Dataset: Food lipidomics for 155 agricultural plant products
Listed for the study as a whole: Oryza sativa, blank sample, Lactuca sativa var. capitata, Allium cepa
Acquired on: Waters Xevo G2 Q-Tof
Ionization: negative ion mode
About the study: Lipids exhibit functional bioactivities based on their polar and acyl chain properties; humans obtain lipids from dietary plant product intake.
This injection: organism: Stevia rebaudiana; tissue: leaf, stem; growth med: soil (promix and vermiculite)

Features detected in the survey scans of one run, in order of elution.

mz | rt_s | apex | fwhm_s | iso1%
146.963 | 455 | 1.5e2 | 2 | -
144.881 | 455 | 3.3e2 | 5 | -
769.424 | 455 | 2.3e2 | 2 | -
944.786 | 456 | 3.6e2 | 2 | -
868.624 | 456 | 2.5e2 | 2 | -
1115.854 | 456 | 2.1e2 | 3 | -
1443.954 | 456 | 1.9e2 | 1 | -
1091.855 | 456 | 2.7e2 | 4 | -
791.418 | 456 | 1.6e2 | 3 | -
870.627 | 456 | 6.3e2 | 4 | -
952.524 | 456 | 2.4e2 | 2 | -
723.487 | 456 | 1.8e2 | 3 | -
219.848 | 456 | 1.5e2 | 2 | -
158.972 | 457 | 6.9e2 | 2 | -
1445.971 | 457 | 5.2e2 | 1 | -
691.438 | 457 | 4.4e2 | 5 | -
1116.900 | 457 | 2.4e2 | 2 | -
1115.878 | 457 | 2.5e2 | 3 | -
793.431 | 457 | 2.2e2 | 3 | -
1444.933 | 457 | 1.7e2 | 3 | -
560.555 | 457 | 5.3e2 | 3 | 27
722.473 | 457 | 2.0e2 | 2 | 84
124.056 | 457 | 1.6e2 | 3 | -
694.448 | 457 | 6.0e2 | 3 | -
670.465 | 457 | 4.5e2 | 2 | -
937.532 | 457 | 4.3e2 | 2 | -
106.042 | 458 | 3.0e2 | 2 | -
756.434 | 458 | 2.1e2 | 2 | -
142.882 | 458 | 3.2e2 | 3 | -
169.875 | 458 | 1.8e2 | 2 | -
871.630 | 459 | 3.6e2 | 5 | -
802.558 | 459 | 2.8e2 | 2 | -
195.810 | 459 | 2.6e2 | 3 | -
937.552 | 459 | 2.6e2 | 2 | -
147.055 | 459 | 1.6e2 | 2 | -
698.479 | 459 | 2.5e2 | 2 | -
769.438 | 459 | 2.4e2 | 2 | -
1445.932 | 459 | 3.8e2 | 3 | -
1447.974 | 460 | 3.5e2 | 4 | -
872.636 | 460 | 1.8e2 | 2 | -
